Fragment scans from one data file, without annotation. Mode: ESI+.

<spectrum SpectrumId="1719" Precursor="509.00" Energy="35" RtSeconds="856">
<m_z>214.92 232.98 261.04 296.98 307.15 314.79 344.97 358.97 362.97 376.58 379.15 380.97 398.79 432.76 434.02 434.94 436.09 440.98 445.56 449.21 452.88 467.14 490.24 491.10 492.10 499.61 500.66 508.84</m_z>
<int>15 2 2 7 3 2 35 11 3 4 2 34 12 2 2 100 2 4 3 2 4 2 3 14 5 5 21 5</int>
</spectrum>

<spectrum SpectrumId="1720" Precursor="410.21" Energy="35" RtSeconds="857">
<m_z>129.89 146.89 207.89 224.94 259.76 260.75 276.18 277.92 281.99 282.96 294.22 299.77 300.80 318.01 335.29 347.06 351.92 352.88 354.95 367.03 368.81 370.82 382.92 391.18 392.29 393.19 395.02 400.82</m_z>
<int>4 6 11 3 4 5 4 4 5 5 100 3 4 3 5 6 8 4 5 5 6 4 4 10 16 3 5 3</int>
</spectrum>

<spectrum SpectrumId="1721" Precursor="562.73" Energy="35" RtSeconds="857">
<m_z>299.22 377.96 395.49 413.09 413.92 434.09 435.11 449.13 452.91 471.27 480.29 481.10 488.02 489.24 489.99 498.35 499.11 501.67 517.01 544.39 545.25 553.82 554.47</m_z>
<int>1 1 2 4 1 1 6 1 2 1 2 1 1 3 3 3 2 7 1 4 20 100 23</int>
</spectrum>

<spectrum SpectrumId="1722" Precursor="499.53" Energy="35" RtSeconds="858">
<m_z>314.24 314.97 332.87 348.89 355.10 370.83 372.00 372.79 388.11 388.75 389.61 424.98 425.99 426.83 427.54 432.07 435.82 436.99 437.86 438.81 439.82 453.95 455.04 479.93 480.89 481.96 490.65 491.49</m_z>
<int>19 100 20 37 32 82 57 17 18 50 25 66 46 22 18 20 59 34 21 21 33 20 16 17 38 59 88 72</int>
</spectrum>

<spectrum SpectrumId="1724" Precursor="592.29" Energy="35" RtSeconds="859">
<m_z>234.09 244.17 272.26 303.15 312.90 314.87 321.18 337.13 341.27 354.53 355.24 364.89 372.30 373.25 390.29 393.15 408.33 410.23 411.26 418.38 428.31 446.31 464.21 464.89 521.33 574.43 582.79 583.61</m_z>
<int>15 6 6 6 5 8 23 5 6 6 19 6 8 10 12 5 68 14 6 8 27 11 8 9 13 100 38 32</int>
</spectrum>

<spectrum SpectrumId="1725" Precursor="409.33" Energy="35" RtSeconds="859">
<m_z>207.88 259.13 278.49 280.72 281.67 294.23 298.68 317.14 334.44 335.16 340.98 344.94 346.00 347.08 349.02 350.77 351.84 352.80 364.06 364.93 367.97 368.75 369.76 371.01 388.87 391.08 392.18 409.00</m_z>
<int>26 22 13 36 22 39 17 16 10 20 13 24 39 19 25 14 100 22 11 17 15 11 14 11 11 28 23 25</int>
</spectrum>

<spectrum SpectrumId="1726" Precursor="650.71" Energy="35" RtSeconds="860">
<m_z>328.24 345.24 346.29 363.26 364.29 389.18 440.24 458.27 476.40 492.50 501.02 521.95 523.05 558.17 572.50 575.80 580.43 581.46 588.51 589.55 590.42 605.79 606.47 607.42 632.44 633.39 634.44 640.95</m_z>
<int>3 6 6 56 3 4 4 5 5 3 6 5 8 6 3 5 5 3 7 6 5 8 100 10 70 68 23 5</int>
</spectrum>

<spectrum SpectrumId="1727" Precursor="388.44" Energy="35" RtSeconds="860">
<m_z>242.95 243.95 257.98 259.00 260.06 260.91 275.65 277.88 278.87 302.87 307.07 314.19 314.98 324.87 329.00 332.81 333.91 342.99 343.94 344.97 346.24 347.04 359.85 360.83 370.32 371.10 378.65 379.44</m_z>
<int>13 21 38 15 39 31 12 45 12 17 19 24 71 44 100 34 12 21 11 11 13 12 21 42 33 24 15 18</int>
</spectrum>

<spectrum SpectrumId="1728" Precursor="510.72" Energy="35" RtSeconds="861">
<m_z>307.12 325.84 345.02 345.99 347.05 361.09 382.13 383.08 395.94 397.18 400.23 400.97 418.93 435.04 436.19 436.99 443.09 447.00 448.24 450.69 452.95 454.91 492.36 493.13 494.24 501.60 502.39 510.44</m_z>
<int>34 10 66 9 15 25 17 55 8 10 14 18 11 9 21 74 8 10 8 9 23 19 14 37 8 100 23 8</int>
</spectrum>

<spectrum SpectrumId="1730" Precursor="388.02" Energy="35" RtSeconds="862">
<m_z>237.95 243.96 257.04 258.02 259.96 277.78 295.14 302.98 311.74 313.09 314.10 315.04 320.09 324.96 326.00 331.03 332.76 342.62 344.96 345.85 349.12 359.89 360.82 362.84 369.45 370.38 379.30 387.92</m_z>
<int>16 32 23 100 56 65 17 29 23 19 24 15 16 57 17 24 19 28 17 16 17 43 19 16 17 30 19 40</int>
</spectrum>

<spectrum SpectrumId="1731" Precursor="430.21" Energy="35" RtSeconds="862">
<m_z>218.83 228.82 244.93 262.88 282.82 302.03 340.99 342.22 344.01 344.93 355.18 356.03 356.86 358.91 359.78 362.22 364.91 366.02 366.90 375.01 392.00 402.17 412.38 413.20 414.93 420.22 421.01 429.87</m_z>
<int>41 21 86 22 20 43 32 76 16 23 45 66 19 76 100 31 16 17 29 16 18 16 32 26 17 24 22 25</int>
</spectrum>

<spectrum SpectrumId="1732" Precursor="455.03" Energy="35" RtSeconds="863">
<m_z>242.05 242.94 243.95 260.69 269.79 287.66 298.97 304.93 306.90 324.85 326.86 344.88 346.01 349.10 380.85 386.99 390.77 392.02 395.07 398.81 408.79 426.55 435.04 436.44 437.20 438.25 443.00 454.75</m_z>
<int>2 19 1 6 100 17 2 1 1 2 5 3 4 2 8 2 2 4 3 2 1 1 1 3 5 2 2 6</int>
</spectrum>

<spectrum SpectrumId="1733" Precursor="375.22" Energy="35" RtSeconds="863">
<m_z>223.87 238.02 240.04 242.02 243.00 245.02 247.01 249.10 252.31 256.01 264.72 269.91 282.93 285.03 300.90 307.01 310.96 319.22 328.81 329.95 330.99 346.70 356.33 357.05 357.96 365.83 366.67 374.96</m_z>
<int>26 4 10 13 3 3 5 17 3 4 5 20 8 5 6 100 83 3 11 4 9 16 4 4 3 4 5 4</int>
</spectrum>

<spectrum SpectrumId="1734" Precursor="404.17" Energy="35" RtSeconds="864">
<m_z>218.83 246.71 255.18 256.90 275.76 276.77 288.95 295.05 312.13 318.00 329.26 330.02 336.21 340.11 340.83 344.01 344.99 346.19 348.88 358.76 359.85 360.72 376.84 385.37 386.26 387.20 394.05 394.87</m_z>
<int>24 20 21 20 19 38 26 20 26 20 20 25 18 26 28 31 76 24 35 19 28 27 27 23 100 26 18 59</int>
</spectrum>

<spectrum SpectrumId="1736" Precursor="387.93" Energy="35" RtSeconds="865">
<m_z>242.99 243.84 256.99 257.85 259.86 275.27 277.90 302.98 311.80 313.12 320.95 323.37 324.99 327.05 327.90 330.07 331.14 332.97 342.84 358.91 359.95 360.88 361.80 368.98 370.09 370.89 378.69 387.91</m_z>
<int>48 39 41 100 100 24 59 25 29 31 19 20 81 20 28 23 21 23 60 19 38 23 20 32 52 31 31 34</int>
</spectrum>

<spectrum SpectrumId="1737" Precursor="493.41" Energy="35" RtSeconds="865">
<m_z>307.04 308.14 308.92 342.99 344.01 344.91 363.17 364.92 366.06 367.00 373.00 382.67 390.86 418.78 419.88 422.17 429.37 430.10 432.89 436.07 436.86 448.30 449.39 472.95 475.13 476.11 477.11 484.84</m_z>
<int>100 21 9 8 12 11 7 48 29 9 10 11 17 30 11 8 9 7 7 7 7 19 7 7 12 21 14 19</int>
</spectrum>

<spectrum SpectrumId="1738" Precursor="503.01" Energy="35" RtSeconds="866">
<m_z>298.77 307.06 318.09 352.88 355.06 372.28 373.02 374.00 375.03 375.99 383.01 390.21 392.71 410.89 412.05 429.01 435.02 438.32 439.09 442.91 447.09 458.50 474.79 484.88 485.83 494.10 494.89 502.98</m_z>
<int>9 62 7 10 15 9 100 8 28 6 7 9 21 7 7 39 16 7 8 13 7 7 7 20 11 15 7 12</int>
</spectrum>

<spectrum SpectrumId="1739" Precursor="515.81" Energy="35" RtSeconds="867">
<m_z>158.01 175.16 208.14 225.03 242.10 243.16 257.17 258.19 271.20 272.23 274.27 275.26 341.19 342.15 364.99 366.05 368.30 387.11 387.95 401.98 441.22 441.85 456.03 471.26 497.58 498.45 499.46 507.25</m_z>
<int>8 39 5 6 24 11 48 17 20 8 15 6 13 6 10 9 9 11 13 6 6 8 8 6 35 100 83 6</int>
</spectrum>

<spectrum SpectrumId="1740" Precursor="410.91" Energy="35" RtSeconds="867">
<m_z>226.07 243.72 260.97 278.59 282.20 282.97 294.25 295.20 300.59 337.03 337.80 342.92 344.84 346.94 349.40 350.95 354.71 366.09 367.13 368.98 390.94 392.41 393.30 394.55 395.66 401.38 408.89 410.92</m_z>
<int>10 12 28 13 21 16 23 100 12 11 17 11 12 16 13 12 22 12 10 30 35 42 53 14 17 27 66 28</int>
</spectrum>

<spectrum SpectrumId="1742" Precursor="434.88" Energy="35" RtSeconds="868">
<m_z>306.93 360.82 378.79</m_z>
<int>100 2 2</int>
</spectrum>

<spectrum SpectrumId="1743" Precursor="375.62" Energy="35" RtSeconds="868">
<m_z>193.98 223.95 238.01 240.02 241.17 241.78 242.89 244.85 246.81 249.01 253.07 255.95 264.91 269.91 283.11 285.01 300.90 307.03 307.96 310.98 311.96 328.79 329.98 346.07 346.86 347.80 357.08 358.07</m_z>
<int>3 30 5 11 3 13 4 5 6 20 3 5 4 20 8 4 6 100 11 86 10 14 10 3 9 5 4 3</int>
</spectrum>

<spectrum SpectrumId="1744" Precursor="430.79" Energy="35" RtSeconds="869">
<m_z>218.93 244.83 246.22 300.97 301.90 303.10 316.07 341.11 342.11 343.08 345.10 346.27 355.01 355.99 357.01 358.70 359.72 360.61 362.13 367.04 371.03 372.87 411.69 412.45 413.16 414.22 420.93 430.87</m_z>
<int>17 31 13 12 28 100 37 15 41 22 16 12 45 75 30 38 59 30 11 14 13 12 9 24 31 13 11 17</int>
</spectrum>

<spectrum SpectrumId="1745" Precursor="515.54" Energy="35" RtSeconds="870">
<m_z>174.97 224.87 242.03 243.23 257.14 258.11 271.19 274.22 341.21 342.21 364.94 366.01 368.17 382.09 386.45 387.29 388.05 402.27 404.97 440.94 441.86 446.92 456.13 473.86 497.66 498.41 499.40 505.87</m_z>
<int>41 9 29 15 54 19 15 18 19 11 35 9 16 9 13 27 13 9 10 24 17 9 12 12 52 100 75 9</int>
</spectrum>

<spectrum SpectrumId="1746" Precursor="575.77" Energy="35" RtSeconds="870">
<m_z>289.96 306.93 308.06 380.04 390.76 402.15 408.47 425.63 426.28 434.67 447.12 448.11 456.92 482.85 483.90 499.84 500.85 501.89 502.81 512.07 513.02 531.15 534.79 552.38 557.99 559.19 566.23 567.25</m_z>
<int>5 100 72 4 68 7 8 4 6 8 17 16 6 5 5 5 9 11 4 5 5 4 8 4 59 17 7 10</int>
</spectrum>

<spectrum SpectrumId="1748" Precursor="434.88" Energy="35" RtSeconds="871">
<m_z>307.07 360.98 378.83 388.92</m_z>
<int>100 2 1 1</int>
</spectrum>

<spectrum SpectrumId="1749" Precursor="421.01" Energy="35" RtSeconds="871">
<m_z>208.83 270.06 270.97 284.12 307.05 309.04 310.98 328.15 328.96 330.26 331.10 344.95 346.07 346.93 348.22 353.13 356.85 364.88 376.85 382.30 392.94 394.24 402.34 402.99 403.96 411.65 412.54 421.04</m_z>
<int>15 15 22 19 72 16 14 17 27 14 100 12 14 55 19 19 14 26 42 15 22 20 41 36 22 36 14 19</int>
</spectrum>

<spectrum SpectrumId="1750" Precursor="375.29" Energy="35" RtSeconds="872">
<m_z>193.83 223.94 237.87 239.97 241.77 242.93 244.93 246.88 248.15 248.96 252.93 255.87 260.85 270.00 283.00 285.18 300.92 307.08 311.08 317.06 318.97 328.74 329.89 330.97 346.77 357.24 365.80 366.64</m_z>
<int>3 27 7 10 18 3 4 6 3 15 3 4 3 16 11 5 8 100 89 5 3 14 9 3 14 9 3 3</int>
</spectrum>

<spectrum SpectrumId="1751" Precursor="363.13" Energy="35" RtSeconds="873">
<m_z>177.94 232.92 234.89 242.94 243.83 252.92 258.12 271.09 273.86 278.88 284.16 289.01 290.79 294.88 299.46 304.02 304.97 306.40 307.08 318.85 319.67 325.03 335.01 342.92 344.99 353.36 360.76 362.86</m_z>
<int>9 23 23 100 10 10 16 8 9 8 8 59 13 9 17 15 7 8 19 14 10 24 14 20 26 11 10 42</int>
</spectrum>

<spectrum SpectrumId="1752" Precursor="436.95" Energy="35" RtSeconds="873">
<m_z>294.25 307.04 309.01 344.96 362.14 362.95 390.87 408.18 408.88 419.06</m_z>
<int>2 2 20 100 1 3 1 2 2 1</int>
</spectrum>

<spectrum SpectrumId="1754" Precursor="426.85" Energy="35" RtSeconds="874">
<m_z>158.72 214.95 232.59 240.73 241.86 258.78 296.78 297.94 298.90 306.94 308.01 315.68 316.76 345.08 352.15 352.96 354.70 358.98 362.91 368.82 380.88 382.21 398.86 406.05 408.18 409.08 410.05 426.75</m_z>
<int>2 41 15 100 4 21 9 24 17 9 2 5 4 27 4 3 3 6 4 2 2 2 2 2 4 7 4 2</int>
</spectrum>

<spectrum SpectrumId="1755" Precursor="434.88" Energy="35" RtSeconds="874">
<m_z>307.07 360.90 378.84 389.01</m_z>
<int>100 2 1 1</int>
</spectrum>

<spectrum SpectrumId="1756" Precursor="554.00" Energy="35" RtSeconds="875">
<m_z>227.18 325.29 340.48 355.36 358.06 368.86 404.25 404.95 413.58 425.98 435.39 439.93 443.72 448.97 461.86 471.47 480.01 489.80 490.67 493.45 494.23 498.81 517.77 533.34 535.79 536.59 545.17 553.74</m_z>
<int>5 5 7 8 2 7 13 6 40 17 2 6 6 4 3 7 7 13 6 6 2 2 4 2 20 8 100 3</int>
</spectrum>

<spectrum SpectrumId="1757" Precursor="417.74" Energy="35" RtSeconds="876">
<m_z>175.00 176.05 204.80 214.82 216.05 232.04 249.64 254.07 255.20 286.95 289.08 307.96 329.11 342.87 344.86 348.88 353.91 357.09 358.17 359.04 360.04 362.26 374.92 388.85 397.01 399.45 400.33 408.20</m_z>
<int>89 47 34 21 23 81 47 26 26 28 44 24 25 88 29 28 100 39 29 21 20 19 19 30 19 66 59 21</int>
</spectrum>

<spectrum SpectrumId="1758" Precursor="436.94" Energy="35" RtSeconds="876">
<m_z>208.00 294.26 306.96 309.01 345.03 362.06 362.82 391.01 408.71 419.26</m_z>
<int>1 1 2 21 100 1 3 2 2 1</int>
</spectrum>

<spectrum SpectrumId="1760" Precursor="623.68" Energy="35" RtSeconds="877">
<m_z>175.18 187.00 235.11 257.22 263.12 274.16 307.06 321.30 326.21 332.23 344.10 350.27 361.31 403.21 420.19 421.35 431.22 435.00 449.17 489.45 495.11 553.47 557.79 558.53 563.34 605.50 606.45 614.10</m_z>
<int>3 3 5 4 9 5 10 3 6 12 29 8 4 6 4 2 16 15 4 2 24 3 2 3 3 49 100 6</int>
</spectrum>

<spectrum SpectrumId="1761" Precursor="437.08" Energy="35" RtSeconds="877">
<m_z>294.35 307.01 309.02 344.98 362.18 362.94 408.53 419.01 436.79</m_z>
<int>2 2 25 100 1 3 3 1 1</int>
</spectrum>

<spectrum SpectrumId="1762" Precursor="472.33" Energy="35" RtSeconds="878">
<m_z>286.85 288.02 304.45 305.70 307.12 323.08 343.93 345.00 361.43 362.19 363.05 397.96 399.01 401.00 405.12 407.81 408.95 413.32 427.12 429.04 435.86 444.58 453.62 454.23 455.07 462.86 463.99 471.98</m_z>
<int>14 7 5 4 33 15 16 100 5 3 3 7 9 4 6 7 5 5 11 4 15 6 6 5 5 4 8 6</int>
</spectrum>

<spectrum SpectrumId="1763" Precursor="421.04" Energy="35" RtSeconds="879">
<m_z>208.91 209.95 270.99 283.98 291.04 292.93 303.00 306.98 328.99 331.06 345.36 346.24 346.99 353.04 356.45 357.16 361.30 364.93 376.94 378.96 392.87 394.84 402.36 403.23 404.13 411.19 412.02 420.83</m_z>
<int>21 25 37 22 14 30 13 92 34 100 15 17 47 24 13 15 13 22 34 14 32 13 22 53 14 33 27 30</int>
</spectrum>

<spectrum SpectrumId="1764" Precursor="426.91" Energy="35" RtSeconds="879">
<m_z>158.89 214.87 232.55 240.78 241.90 258.67 296.79 298.03 299.03 307.06 308.11 314.19 316.03 316.87 345.01 350.55 352.11 352.95 359.05 364.13 370.80 398.80 406.35 408.05 409.02 410.01 417.50 426.93</m_z>
<int>5 90 27 100 9 17 16 18 30 13 4 3 5 8 54 5 5 8 9 3 4 5 5 5 13 7 3 3</int>
</spectrum>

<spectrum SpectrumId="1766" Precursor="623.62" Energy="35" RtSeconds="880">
<m_z>175.10 235.24 257.23 263.18 274.28 306.97 321.06 326.23 332.25 343.27 344.26 350.22 361.39 403.30 420.36 421.34 430.69 431.36 435.00 449.32 460.46 495.17 553.47 558.49 563.32 605.73 606.46 614.06</m_z>
<int>4 8 6 10 6 12 6 9 17 4 35 9 5 12 4 3 3 17 19 3 3 27 3 4 5 94 100 7</int>
</spectrum>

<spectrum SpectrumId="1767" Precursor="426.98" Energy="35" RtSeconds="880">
<m_z>158.85 214.96 232.16 232.83 240.96 241.89 259.56 261.11 296.93 298.99 306.98 307.92 313.31 314.50 316.84 345.04 353.03 359.00 363.01 381.51 382.23 383.09 408.33 409.20 410.00 418.02 423.87 426.96</m_z>
<int>4 100 8 27 18 12 4 4 19 35 18 4 4 4 12 67 9 16 8 4 4 5 7 12 7 5 4 6</int>
</spectrum>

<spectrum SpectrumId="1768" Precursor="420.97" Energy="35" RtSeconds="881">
<m_z>209.97 271.05 288.46 293.00 302.15 307.05 311.02 328.98 329.96 330.99 345.03 346.08 346.92 352.85 357.09 361.04 363.03 364.94 375.60 376.86 379.89 382.97 392.65 394.79 402.41 403.20 411.67 420.75</m_z>
<int>12 26 11 37 12 62 14 19 12 100 31 40 34 13 13 17 15 18 11 19 18 12 21 17 34 35 47 41</int>
</spectrum>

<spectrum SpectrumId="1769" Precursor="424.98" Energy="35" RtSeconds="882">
<m_z>240.90 274.94 295.18 297.07 298.09 307.11 310.26 311.04 314.66 319.86 331.16 348.80 349.73 350.90 353.00 356.83 364.09 365.21 367.21 368.89 369.88 370.76 381.04 387.06 406.29 407.06 416.04 424.98</m_z>
<int>38 27 14 48 18 100 27 22 15 16 15 15 13 62 25 16 13 19 17 27 21 13 23 13 49 52 23 17</int>
</spectrum>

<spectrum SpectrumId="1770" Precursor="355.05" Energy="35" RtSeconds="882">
<m_z>149.87 167.90 181.87 185.65 199.88 226.99 227.93 244.20 244.83 245.80 267.08 268.92 269.98 281.00 284.90 287.14 288.87 291.14 294.96 296.88 297.76 298.85 313.89 328.73 337.04 337.92 339.34 354.82</m_z>
<int>3 100 5 29 2 46 10 2 12 3 3 1 2 3 12 2 2 2 1 5 3 2 3 2 4 2 1 5</int>
</spectrum>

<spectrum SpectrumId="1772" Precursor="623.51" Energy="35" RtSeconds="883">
<m_z>175.16 186.98 235.21 257.22 263.12 274.21 307.15 321.37 326.24 332.19 343.26 344.25 350.22 361.39 403.36 414.33 420.37 421.35 431.28 434.96 495.11 553.42 558.48 561.58 563.45 605.41 606.44 614.06</m_z>
<int>3 3 5 4 11 6 10 3 8 12 3 28 8 5 8 2 3 3 15 13 20 3 3 3 4 53 100 4</int>
</spectrum>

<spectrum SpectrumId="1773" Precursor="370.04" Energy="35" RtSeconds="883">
<m_z>220.95 241.07 241.87 242.95 258.51 260.05 260.75 261.53 291.62 295.20 296.88 300.44 305.62 307.02 310.34 311.81 312.88 313.95 314.90 316.88 324.94 326.90 342.77 351.81 352.95 360.81 363.28 369.79</m_z>
<int>5 4 6 58 6 7 13 4 5 5 8 4 4 100 5 8 12 8 14 4 13 7 14 62 8 6 20 15</int>
</spectrum>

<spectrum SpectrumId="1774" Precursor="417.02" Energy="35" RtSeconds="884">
<m_z>157.97 175.10 176.11 202.00 204.86 214.93 216.05 231.75 237.20 242.13 249.61 250.24 254.14 287.07 289.15 306.85 343.00 344.98 347.11 348.94 353.86 357.45 358.78 363.22 398.41 399.25 400.30 416.94</m_z>
<int>6 100 4 7 11 8 13 12 6 7 6 4 24 4 11 8 11 7 6 6 8 6 5 12 13 31 5 5</int>
</spectrum>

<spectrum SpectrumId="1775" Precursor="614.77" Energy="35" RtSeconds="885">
<m_z>355.32 381.20 399.31 428.76 437.05 438.03 464.98 468.42 486.37 487.29 501.06 504.99 506.05 521.24 523.28 539.74 540.95 542.22 546.39 550.87 558.71 570.79 596.02 596.83 598.09 605.34 606.03 614.85</m_z>
<int>2 2 2 3 4 3 7 5 100 10 2 6 3 2 2 4 8 2 3 4 2 2 3 30 4 9 9 2</int>
</spectrum>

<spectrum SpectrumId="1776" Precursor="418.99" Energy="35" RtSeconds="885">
<m_z>175.21 206.93 214.93 243.11 262.21 269.00 288.91 291.02 307.25 327.08 329.02 344.50 345.22 351.01 355.09 358.70 363.15 372.78 373.86 391.03 400.34 401.32 406.61 407.32 409.23 410.05 412.44 419.07</m_z>
<int>20 20 30 51 43 19 52 63 44 21 47 36 55 62 35 22 23 24 26 20 100 78 21 17 43 24 26 23</int>
</spectrum>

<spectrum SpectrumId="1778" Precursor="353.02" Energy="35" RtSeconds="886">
<m_z>171.93 201.88 207.95 216.10 218.93 224.12 224.73 225.87 226.85 228.96 234.94 242.70 244.02 244.79 262.23 278.85 288.99 296.61 297.92 308.12 309.14 314.50 324.96 332.79 334.62 335.34 347.18 352.67</m_z>
<int>6 10 6 6 6 6 100 16 29 10 7 28 19 17 6 12 34 97 8 9 5 16 10 7 19 13 5 22</int>
</spectrum>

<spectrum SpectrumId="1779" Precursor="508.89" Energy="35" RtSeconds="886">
<m_z>214.89 232.75 296.88 307.09 314.62 321.14 344.98 358.97 362.97 376.71 379.03 381.04 395.13 397.64 398.76 417.08 434.96 441.01 445.35 449.05 452.75 464.91 471.03 490.36 491.19 492.14 499.72 500.53</m_z>
<int>8 3 4 2 2 3 29 6 1 4 2 27 1 3 7 2 100 2 2 2 2 2 2 4 9 3 8 11</int>
</spectrum>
